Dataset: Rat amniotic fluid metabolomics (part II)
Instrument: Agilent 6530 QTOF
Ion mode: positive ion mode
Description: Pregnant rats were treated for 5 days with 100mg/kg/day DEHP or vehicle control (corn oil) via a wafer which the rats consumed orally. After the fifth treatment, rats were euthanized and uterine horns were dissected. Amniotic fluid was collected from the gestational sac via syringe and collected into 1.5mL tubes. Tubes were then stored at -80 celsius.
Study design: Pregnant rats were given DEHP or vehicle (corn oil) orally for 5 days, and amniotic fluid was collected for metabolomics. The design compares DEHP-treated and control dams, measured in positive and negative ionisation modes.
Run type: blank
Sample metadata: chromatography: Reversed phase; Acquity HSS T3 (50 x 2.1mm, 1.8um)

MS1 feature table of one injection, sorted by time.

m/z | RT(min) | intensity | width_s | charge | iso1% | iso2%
801.984 | 21.95 | 8.7e3 | 2 | 1 | 51 | -
240.100 | 21.95 | 6.6e3 | 5 | - | - | -
287.132 | 21.95 | 6.2e3 | 3 | - | - | -
184.073 | 21.95 | 5.6e3 | 4 | - | - | -
271.657 | 21.95 | 5.2e3 | 3 | - | - | -
832.968 | 21.95 | 4.8e3 | 2 | 2 | 99 | -
622.267 | 21.95 | 3.7e3 | 4 | 1 | 47 | -
810.975 | 21.96 | 1.2e4 | 3 | 2 | 92 | -
779.970 | 21.96 | 1.0e4 | 3 | 2 | 92 | -
561.300 | 21.96 | 5.6e3 | 4 | - | - | -
813.977 | 21.96 | 4.4e3 | 3 | - | - | -
518.299 | 21.96 | 1.4e4 | 2 | 1 | 31 | -
791.968 | 21.96 | 7.9e3 | 3 | 2 | 89 | -
518.794 | 21.96 | 6.9e3 | 3 | - | - | -
823.476 | 21.96 | 5.0e3 | 3 | - | - | -
997.621 | 21.96 | 3.9e3 | 3 | 1 | 70 | -
789.956 | 21.96 | 3.7e3 | 3 | 2 | 108 | -
258.624 | 21.97 | 2.2e4 | 4 | 2 | 28 | -
532.308 | 21.97 | 2.2e4 | 3 | 2 | 61 | -
500.277 | 21.97 | 1.7e4 | 3 | - | - | -
501.297 | 21.97 | 1.6e4 | 3 | 2 | 41 | -
563.311 | 21.97 | 1.5e4 | 3 | 2 | 67 | -
300.633 | 21.97 | 1.2e4 | 4 | 2 | 35 | -
509.333 | 21.97 | 8.6e3 | 5 | - | - | -
628.293 | 21.97 | 7.9e3 | 4 | 1 | 43 | -
290.137 | 21.97 | 7.1e3 | 6 | - | - | -
499.286 | 21.97 | 6.7e3 | 2 | - | - | -
538.304 | 21.97 | 5.8e3 | 5 | 2 | 72 | -
269.627 | 21.97 | 5.7e3 | 3 | - | - | -
301.633 | 21.97 | 5.1e3 | 4 | 2 | 37 | -
572.295 | 21.97 | 5.0e3 | 4 | - | - | -
274.147 | 21.97 | 4.8e3 | 4 | - | - | -
510.329 | 21.97 | 4.7e3 | 2 | - | - | -
985.622 | 21.97 | 4.0e3 | 3 | - | - | -
803.968 | 21.97 | 3.9e3 | 2 | 2 | 86 | -
530.292 | 21.98 | 1.3e4 | 2 | 2 | 67 | -
582.292 | 21.98 | 3.9e3 | 5 | - | - | -
302.624 | 21.98 | 3.8e3 | 4 | - | - | -
299.633 | 21.98 | 3.6e3 | 5 | - | - | -
303.647 | 21.99 | 2.4e4 | 4 | 2 | 39 | -
195.122 | 21.99 | 6.2e3 | 5 | - | - | -
380.334 | 21.99 | 5.9e3 | 4 | - | - | -
319.224 | 21.99 | 4.9e3 | 5 | - | - | -
511.785 | 21.99 | 4.2e3 | 2 | - | - | -
554.296 | 21.99 | 4.1e3 | 3 | - | - | -
333.622 | 21.99 | 4.0e3 | 4 | - | - | -
524.279 | 22.00 | 1.9e4 | 3 | 1 | 33 | -
363.310 | 22.00 | 1.1e4 | 5 | 1 | 27 | -
447.270 | 22.00 | 6.5e3 | 4 | 1 | 35 | -
201.132 | 22.00 | 5.3e3 | 5 | - | - | -
454.332 | 22.00 | 4.8e3 | 3 | - | - | -
282.624 | 22.01 | 1.9e4 | 3 | - | - | -
145.954 | 22.01 | 1.4e4 | 63 | - | - | -
548.281 | 22.01 | 9.5e3 | 3 | - | - | -
382.272 | 22.01 | 4.6e3 | 6 | - | - | -
331.226 | 22.01 | 2.2e4 | 3 | 1 | 21 | -
457.298 | 22.01 | 4.1e3 | 5 | - | - | -
424.364 | 22.02 | 1.5e4 | 5 | 1 | 28 | -
186.981 | 22.02 | 1.4e4 | 69 | - | - | -
99.969 | 22.02 | 1.4e4 | 61 | - | - | -
140.994 | 22.02 | 1.2e4 | 66 | - | - | -
492.297 | 22.02 | 5.8e3 | 3 | - | - | -
273.650 | 22.02 | 4.3e3 | 4 | - | - | -
575.374 | 22.02 | 3.9e3 | 2 | - | - | -
407.336 | 22.03 | 2.3e4 | 5 | 1 | 26 | -
223.146 | 22.03 | 2.2e4 | 5 | 2 | 26 | -
239.150 | 22.03 | 1.0e4 | 5 | - | - | -
459.320 | 22.03 | 7.8e3 | 2 | - | - | -
439.321 | 22.03 | 7.4e3 | 2 | - | - | -
309.217 | 22.03 | 6.5e3 | 5 | - | - | -
169.106 | 22.03 | 6.4e3 | 3 | - | - | -
101.965 | 22.03 | 6.2e3 | 55 | - | - | -
335.253 | 22.03 | 5.0e3 | 4 | - | - | -
306.175 | 22.04 | 2.3e4 | 2 | - | - | -
281.247 | 22.04 | 2.3e4 | 3 | 1 | 19 | -
535.317 | 22.04 | 2.0e4 | 4 | 1 | 34 | 14
324.150 | 22.04 | 1.4e4 | 2 | - | - | -
315.233 | 22.04 | 1.2e4 | 2 | 1 | 30 | -
299.258 | 22.04 | 9.4e3 | 3 | 1 | 29 | -
189.620 | 22.04 | 9.2e3 | 3 | 2 | 25 | -
417.332 | 22.04 | 6.2e3 | 2 | - | - | -
326.145 | 22.04 | 5.8e3 | 3 | - | - | -
177.097 | 22.04 | 4.8e3 | 2 | - | - | -
415.297 | 22.04 | 4.2e3 | 3 | - | - | -
283.258 | 22.04 | 4.0e3 | 5 | - | - | -
293.209 | 22.04 | 3.9e3 | 2 | - | - | -
312.150 | 22.04 | 3.9e3 | 2 | - | - | -
468.390 | 22.05 | 2.5e4 | 4 | 1 | 29 | 7
451.363 | 22.05 | 2.5e4 | 5 | 1 | 30 | -
267.171 | 22.05 | 1.8e4 | 2 | - | - | -
579.343 | 22.05 | 1.0e4 | 3 | - | - | -
283.175 | 22.05 | 7.9e3 | 2 | - | - | -
267.666 | 22.05 | 6.6e3 | 3 | - | - | -
375.251 | 22.05 | 5.2e3 | 4 | - | - | -
489.322 | 22.05 | 5.0e3 | 5 | - | - | -
461.777 | 22.05 | 4.0e3 | 2 | - | - | -
604.292 | 22.06 | 2.5e4 | 3 | 1 | 35 | 13
104.107 | 22.06 | 2.3e4 | 3 | - | - | -
289.633 | 22.06 | 2.0e4 | 5 | 2 | 28 | -
512.417 | 22.06 | 1.5e4 | 4 | 1 | 35 | -
558.296 | 22.06 | 1.2e4 | 4 | - | - | -
281.645 | 22.06 | 1.2e4 | 3 | 2 | 27 | -
428.773 | 22.06 | 1.0e4 | 3 | - | - | -
372.528 | 22.06 | 1.0e4 | 2 | 3 | 65 | -
504.824 | 22.06 | 9.1e3 | 2 | - | - | -
496.357 | 22.06 | 8.3e3 | 3 | - | - | -
287.133 | 22.06 | 6.5e3 | 3 | - | - | -
271.659 | 22.06 | 5.6e3 | 5 | 2 | 43 | -
533.344 | 22.06 | 4.4e3 | 4 | - | - | -
553.638 | 22.06 | 3.6e3 | 3 | - | - | -
550.303 | 22.06 | 1.9e4 | 2 | 2 | 59 | -
623.440 | 22.06 | 1.7e4 | 2 | 1 | 36 | -
801.984 | 22.06 | 1.4e4 | 3 | 2 | 78 | -
287.634 | 22.06 | 1.1e4 | 6 | - | - | -
546.797 | 22.06 | 8.2e3 | 4 | - | - | -
832.971 | 22.06 | 5.8e3 | 4 | 1 | 60 | -
547.801 | 22.06 | 5.5e3 | 4 | - | - | -
556.442 | 22.06 | 4.7e3 | 5 | - | - | -
531.825 | 22.06 | 4.3e3 | 2 | 2 | 74 | -
806.466 | 22.06 | 4.0e3 | 4 | 2 | 140 | -
818.959 | 22.06 | 3.7e3 | 4 | 2 | 79 | -
807.966 | 22.07 | 1.5e4 | 4 | 2 | 95 | -
819.964 | 22.07 | 7.7e3 | 4 | 2 | 84 | -
812.976 | 22.07 | 4.6e3 | 4 | - | - | -
813.985 | 22.08 | 6.1e3 | 2 | 2 | 78 | -
822.979 | 22.09 | 2.2e4 | 4 | 2 | 90 | -
560.299 | 22.09 | 1.2e4 | 5 | 2 | 62 | -
834.978 | 22.09 | 6.5e3 | 3 | 2 | 99 | -
590.323 | 22.10 | 2.3e4 | 4 | 1 | 38 | -
561.798 | 22.10 | 5.3e3 | 5 | - | - | -
575.314 | 22.10 | 5.0e3 | 4 | 2 | 78 | -
500.277 | 22.11 | 2.7e4 | 3 | 1 | 24 | -
789.964 | 22.11 | 1.7e4 | 4 | 2 | 82 | -
258.624 | 22.11 | 1.4e4 | 4 | 2 | 29 | -
303.647 | 22.11 | 1.2e4 | 5 | 2 | 30 | -
802.470 | 22.11 | 1.1e4 | 3 | 2 | 48 | -
300.634 | 22.11 | 6.4e3 | 6 | 2 | 41 | -
554.296 | 22.11 | 4.7e3 | 4 | - | - | -
979.581 | 22.11 | 4.3e3 | 2 | - | - | -
530.292 | 22.11 | 2.7e4 | 2 | 2 | 62 | -
605.423 | 22.11 | 2.3e4 | 4 | 1 | 35 | 9
973.626 | 22.11 | 1.6e4 | 3 | 1 | 57 | 21
269.247 | 22.11 | 4.8e3 | 4 | - | - | -
506.292 | 22.12 | 1.7e4 | 4 | 2 | 57 | -
536.300 | 22.12 | 1.5e4 | 4 | 2 | 50 | -
995.619 | 22.12 | 8.7e3 | 3 | 1 | 48 | -
649.451 | 22.12 | 7.9e3 | 4 | 1 | 38 | -
282.626 | 22.12 | 7.1e3 | 3 | - | - | -
538.302 | 22.12 | 6.8e3 | 5 | - | - | -
795.965 | 22.12 | 4.9e3 | 4 | 2 | 86 | -
767.471 | 22.12 | 3.6e3 | 4 | 1 | 37 | -
270.626 | 22.13 | 9.4e3 | 5 | - | - | -
753.957 | 22.13 | 8.5e3 | 3 | 2 | 83 | -
537.301 | 22.13 | 8.5e3 | 4 | 2 | 51 | -
184.074 | 22.13 | 8.4e3 | 4 | - | - | -
796.968 | 22.13 | 6.9e3 | 4 | 2 | 76 | -
298.147 | 22.13 | 6.5e3 | 5 | - | - | -
783.964 | 22.13 | 5.4e3 | 4 | 2 | 92 | -
522.798 | 22.13 | 4.3e3 | 3 | - | - | -
776.966 | 22.13 | 4.1e3 | 4 | 2 | 70 | -
276.635 | 22.14 | 1.7e4 | 4 | - | - | -
297.150 | 22.14 | 1.5e4 | 4 | 2 | 36 | -
240.101 | 22.14 | 1.5e4 | 4 | 1 | 12 | -
570.350 | 22.14 | 1.4e4 | 7 | 1 | 37 | -
524.803 | 22.14 | 1.2e4 | 3 | - | - | -
269.645 | 22.14 | 8.9e3 | 4 | 2 | 23 | -
277.633 | 22.14 | 8.0e3 | 4 | - | - | -
771.966 | 22.14 | 6.8e3 | 3 | 2 | 85 | -
549.807 | 22.14 | 6.8e3 | 2 | - | - | -
535.303 | 22.14 | 6.4e3 | 4 | 2 | 43 | -
295.198 | 22.14 | 6.2e3 | 3 | - | - | -
599.440 | 22.14 | 5.8e3 | 3 | - | - | -
525.797 | 22.14 | 5.5e3 | 3 | - | - | -
665.443 | 22.14 | 5.0e3 | 3 | 2 | 70 | -
769.474 | 22.14 | 4.8e3 | 2 | - | - | -
580.293 | 22.15 | 2.5e4 | 4 | 1 | 36 | 13
454.294 | 22.15 | 1.4e4 | 3 | 1 | 30 | -
521.814 | 22.15 | 6.0e3 | 2 | - | - | -
356.525 | 22.15 | 4.5e3 | 3 | 3 | 59 | -
598.270 | 22.15 | 4.1e3 | 4 | 1 | 45 | -
275.134 | 22.15 | 3.9e3 | 3 | - | - | -
538.804 | 22.15 | 3.8e3 | 4 | - | - | -
273.648 | 22.16 | 1.6e4 | 5 | 2 | 31 | -
417.779 | 22.16 | 1.2e4 | 4 | 2 | 44 | -
280.655 | 22.16 | 7.7e3 | 5 | - | - | -
463.313 | 22.16 | 7.6e3 | 3 | - | - | -
592.332 | 22.16 | 6.0e3 | 4 | - | - | -
533.319 | 22.16 | 5.4e3 | 3 | 2 | 42 | -
293.246 | 22.16 | 5.0e3 | 3 | - | - | -
476.279 | 22.16 | 4.4e3 | 2 | - | - | -
283.263 | 22.16 | 1.0e4 | 6 | 1 | 22 | -
333.241 | 22.16 | 8.9e3 | 5 | 1 | 23 | -
309.624 | 22.16 | 7.7e3 | 6 | - | - | -
246.626 | 22.16 | 5.5e3 | 3 | - | - | -
429.780 | 22.16 | 5.2e3 | 3 | - | - | -
586.311 | 22.16 | 5.0e3 | 6 | 1 | 34 | -
339.224 | 22.17 | 8.7e3 | 4 | - | - | -
576.282 | 22.17 | 5.5e3 | 6 | - | - | -
480.340 | 22.17 | 3.8e3 | 5 | - | - | -
551.354 | 22.18 | 1.6e4 | 3 | - | - | -
